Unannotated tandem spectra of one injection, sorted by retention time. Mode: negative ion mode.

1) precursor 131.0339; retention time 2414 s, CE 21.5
- '85.0646': 43
- '87.0437': 142
- '98.9377': 48
- '99.9243': 263
- '113.9249': 1000
- '131.0333': 55

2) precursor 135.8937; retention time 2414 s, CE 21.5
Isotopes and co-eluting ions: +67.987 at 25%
- '83.9989': 45
- '90.8635': 41
- '93.0332': 83
- '99.9244': 111
- '135.8935': 1000

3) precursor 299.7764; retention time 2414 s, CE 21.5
- '134.0621': 30
- '199.8512': 104
- '299.7764': 1000

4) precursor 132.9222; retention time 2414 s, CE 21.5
- '100.9322': 91
- '115.9194': 1000
- '116.9195': 44
- '132.9222': 189

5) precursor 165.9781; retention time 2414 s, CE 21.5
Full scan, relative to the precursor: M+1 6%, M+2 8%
- '57.9743': 5
- '134.0056': 7
- '165.9781': 1000

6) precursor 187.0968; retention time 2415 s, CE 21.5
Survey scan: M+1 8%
- '59.0121': 36
- '99.9242': 37
- '113.9248': 35
- '115.9194': 34
- '116.9269': 25
- '122.0902': 27
- '125.0959': 492
- '142.8973': 84
- '143.8979': 99
- '151.0238': 25
- '158.8923': 128
- '159.8928': 220
- '175.0679': 24
- '181.9022': 26
- '187.0969': 1000

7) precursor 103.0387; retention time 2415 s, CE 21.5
- '57.0330': 524
- '76.9729': 105
- '99.9244': 309
- '100.9246': 1000
- '103.0388': 287

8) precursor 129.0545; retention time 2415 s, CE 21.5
- '62.8993': 115
- '84.9837': 729
- '85.0281': 298
- '97.9298': 154
- '99.9244': 1000
- '101.0231': 165
- '105.9229': 161
- '129.0544': 246

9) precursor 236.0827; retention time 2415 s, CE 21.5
- '88.0608': 124
- '91.9299': 285
- '103.9188': 583
- '107.9248': 156
- '145.9297': 216
- '176.0244': 860
- '178.0400': 1000
- '190.9272': 197
- '236.0831': 168

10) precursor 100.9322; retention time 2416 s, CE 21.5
- '99.9244': 254
- '100.8991': 6
- '100.9247': 201
- '100.9322': 1000

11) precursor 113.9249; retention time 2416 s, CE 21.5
- '68.9942': 82
- '69.9976': 70
- '97.9299': 118
- '113.9249': 1000

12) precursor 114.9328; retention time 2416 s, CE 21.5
- '68.9942': 27
- '97.9299': 118
- '99.9244': 841
- '114.9328': 1000

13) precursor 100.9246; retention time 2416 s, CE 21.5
- '99.9243': 280
- '100.8990': 7
- '100.9247': 240
- '100.9322': 1000

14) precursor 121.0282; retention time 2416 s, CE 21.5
- '56.9665': 45
- '60.0890': 46
- '94.0285': 69
- '100.9246': 50
- '102.0690': 45
- '121.0281': 1000

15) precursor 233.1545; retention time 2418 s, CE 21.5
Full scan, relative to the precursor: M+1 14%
- '50.9007': 8
- '83.0486': 13
- '176.8075': 7
- '186.9458': 8
- '188.9423': 16
- '189.9404': 7
- '233.1543': 1000

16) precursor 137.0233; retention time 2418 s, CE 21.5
- '72.9587': 109
- '93.0331': 911
- '96.9953': 123
- '137.0234': 1000

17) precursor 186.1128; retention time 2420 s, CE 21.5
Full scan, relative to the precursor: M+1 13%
- '99.9244': 77
- '125.0959': 679
- '142.8965': 97
- '158.8919': 221
- '186.1127': 1000

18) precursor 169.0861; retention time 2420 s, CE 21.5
- '50.0606': 73
- '71.0488': 114
- '125.0595': 142
- '125.0958': 1000
- '169.0863': 404

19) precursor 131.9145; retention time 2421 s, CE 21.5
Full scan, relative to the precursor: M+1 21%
- '99.9243': 67
- '100.9322': 66
- '115.9194': 1000

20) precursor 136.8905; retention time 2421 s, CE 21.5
- '93.0332': 145
- '136.8906': 1000

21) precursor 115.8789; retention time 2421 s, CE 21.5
- '69.5121': 206
- '99.9244': 1000

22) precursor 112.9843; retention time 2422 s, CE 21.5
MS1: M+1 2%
- '68.9942': 1000
- '112.9842': 95

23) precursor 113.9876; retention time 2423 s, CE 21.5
- '68.9943': 613
- '69.9976': 564
- '71.0977': 155
- '97.9299': 1000
- '113.9878': 116

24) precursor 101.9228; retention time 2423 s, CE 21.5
- '99.9244': 1000
- '101.9227': 595

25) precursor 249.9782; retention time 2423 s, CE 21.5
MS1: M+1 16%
- '103.9186': 1000
- '223.2613': 751

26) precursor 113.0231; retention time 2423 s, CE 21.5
- '68.9942': 1000

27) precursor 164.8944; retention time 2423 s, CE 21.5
- '70.9146': 332
- '121.0282': 210
- '164.8952': 1000

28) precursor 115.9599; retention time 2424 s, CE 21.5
- '99.9243': 1000
- '115.9579': 52

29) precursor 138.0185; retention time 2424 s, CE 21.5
- '70.9439': 67
- '70.9481': 178
- '108.0200': 97
- '111.0073': 47
- '138.0186': 1000

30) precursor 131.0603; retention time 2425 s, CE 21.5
- '59.0122': 34
- '70.9801': 152
- '85.0645': 88
- '87.0437': 200
- '89.8629': 32
- '98.9375': 75
- '99.9244': 253
- '113.9249': 1000
- '131.0605': 644

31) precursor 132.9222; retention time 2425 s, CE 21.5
- '100.9322': 76
- '115.9194': 1000
- '116.9195': 43
- '132.9222': 191

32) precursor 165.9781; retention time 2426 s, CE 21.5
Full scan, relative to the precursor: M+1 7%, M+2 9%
- '57.9743': 8
- '134.0057': 11
- '165.9781': 1000

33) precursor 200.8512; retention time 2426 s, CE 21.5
- '99.9243': 1000
- '112.9388': 64
- '156.8942': 86

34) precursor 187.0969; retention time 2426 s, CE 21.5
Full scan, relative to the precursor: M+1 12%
- '71.9300': 23
- '99.9244': 59
- '113.9250': 64
- '116.9271': 27
- '125.0958': 493
- '126.0990': 31
- '142.8972': 94
- '143.8981': 108
- '158.8920': 116
- '159.8930': 241
- '187.0969': 1000

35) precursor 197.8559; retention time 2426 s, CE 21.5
- '88.0401': 20
- '97.9297': 22
- '99.9243': 39
- '126.0409': 18
- '197.8559': 1000

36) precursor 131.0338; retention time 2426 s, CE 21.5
- '85.0645': 65
- '87.0437': 280
- '98.9379': 80
- '99.9243': 266
- '113.9249': 1000
- '131.0337': 100

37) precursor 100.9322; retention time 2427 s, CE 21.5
- '99.9244': 247
- '100.8965': 6
- '100.9247': 212
- '100.9322': 1000
- '100.9646': 7

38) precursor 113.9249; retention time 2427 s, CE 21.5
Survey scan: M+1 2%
- '68.9942': 88
- '69.9977': 62
- '97.9299': 121
- '113.9249': 1000

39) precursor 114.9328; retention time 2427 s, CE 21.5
- '97.9299': 102
- '99.9244': 1000
- '114.9328': 997

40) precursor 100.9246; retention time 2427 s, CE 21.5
- '99.9243': 302
- '100.8948': 5
- '100.9018': 6
- '100.9247': 246
- '100.9321': 1000
- '100.9665': 7

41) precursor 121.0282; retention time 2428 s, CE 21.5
- '100.9241': 82
- '121.0283': 1000

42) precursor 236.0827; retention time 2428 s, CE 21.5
- '57.0780': 147
- '91.9300': 375
- '103.9188': 710
- '106.9423': 205
- '145.9292': 271
- '174.0094': 313
- '176.0241': 1000
- '178.0400': 881
- '190.9275': 282
- '199.8515': 264
- '200.8506': 218
- '236.0841': 266

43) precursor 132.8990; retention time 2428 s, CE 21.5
- '100.9322': 96
- '115.9194': 1000
- '116.9195': 35

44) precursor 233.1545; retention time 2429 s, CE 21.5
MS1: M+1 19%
- '83.0484': 8
- '126.8594': 8
- '150.1741': 8
- '187.1968': 8
- '188.9411': 20
- '197.8579': 8
- '233.1543': 1000

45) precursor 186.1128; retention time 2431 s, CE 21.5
- '82.8764': 28
- '99.9240': 54
- '102.0159': 33
- '125.0959': 434
- '142.8969': 89
- '158.8921': 127
- '186.1127': 1000

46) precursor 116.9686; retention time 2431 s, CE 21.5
- '99.9243': 1000
- '100.9247': 161

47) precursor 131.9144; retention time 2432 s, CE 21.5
- '99.9243': 65
- '100.9322': 61
- '115.9194': 1000

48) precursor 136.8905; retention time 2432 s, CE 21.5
- '93.0332': 112
- '136.8905': 1000

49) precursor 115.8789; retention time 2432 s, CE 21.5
- '69.9460': 172
- '99.9243': 1000
- '115.8820': 51

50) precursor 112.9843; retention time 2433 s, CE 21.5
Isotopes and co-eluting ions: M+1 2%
- '68.9943': 1000
- '112.9843': 93

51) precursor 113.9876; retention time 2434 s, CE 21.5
- '68.9943': 557
- '69.9976': 484
- '97.9299': 1000
- '106.0274': 39
- '113.9874': 66

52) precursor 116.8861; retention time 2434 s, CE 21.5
- '99.9243': 1000
- '100.9245': 141
- '116.8853': 61

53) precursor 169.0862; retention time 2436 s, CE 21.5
- '71.0490': 70
- '97.0643': 68
- '125.0602': 98
- '125.0960': 1000
- '150.9483': 81
- '169.0857': 348

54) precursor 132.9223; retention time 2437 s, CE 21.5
- '100.9322': 91
- '115.9194': 1000
- '116.9194': 33
- '132.9222': 190

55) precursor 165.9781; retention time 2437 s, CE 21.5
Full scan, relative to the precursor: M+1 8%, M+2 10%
- '57.9742': 8
- '134.0057': 8
- '165.9781': 1000

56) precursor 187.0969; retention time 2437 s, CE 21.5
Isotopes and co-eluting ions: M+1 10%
- '99.9242': 22
- '113.9244': 30
- '115.9196': 27
- '116.9270': 21
- '125.0958': 459
- '126.0992': 21
- '142.8971': 51
- '143.8980': 77
- '158.8919': 100
- '159.8933': 169
- '187.0969': 1000

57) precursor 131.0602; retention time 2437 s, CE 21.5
- '52.9812': 29
- '85.0645': 43
- '87.0436': 162
- '98.9376': 57
- '99.9244': 296
- '113.9249': 963
- '131.0603': 1000

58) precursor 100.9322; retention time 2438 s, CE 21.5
- '99.9244': 261
- '100.9018': 7
- '100.9247': 217
- '100.9321': 1000
- '100.9662': 8

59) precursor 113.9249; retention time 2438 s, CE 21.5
- '68.9942': 90
- '69.9976': 80
- '97.9298': 135
- '113.9249': 1000

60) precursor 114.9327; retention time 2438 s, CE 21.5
- '68.9942': 39
- '97.9299': 114
- '99.9243': 870
- '114.9328': 1000

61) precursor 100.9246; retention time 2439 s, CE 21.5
- '99.9244': 308
- '100.9008': 5
- '100.9247': 263
- '100.9322': 1000
- '100.9671': 7

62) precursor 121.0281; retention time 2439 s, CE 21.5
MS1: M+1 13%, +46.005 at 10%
- '68.0187': 45
- '78.9397': 51
- '94.0283': 57
- '100.9245': 63
- '102.9823': 51
- '121.0282': 1000

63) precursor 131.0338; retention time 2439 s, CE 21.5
- '85.0644': 39
- '87.0436': 141
- '98.9375': 45
- '99.9244': 281
- '113.9249': 1000
- '131.0338': 62

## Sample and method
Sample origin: Solanum lycopersicum
MS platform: Thermo Q Exactive Plus Orbitrap
This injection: treatment: control (no waterlogging); strain: Moneymaker; method: C30 reversed phase, negative mode; material: roots; extract: isopropanol/chloroform/methanol lipid extraction; chromatography: Reversed phase; Thermo Accucore C30 (150 x 2.1mm,2.6um)
Title: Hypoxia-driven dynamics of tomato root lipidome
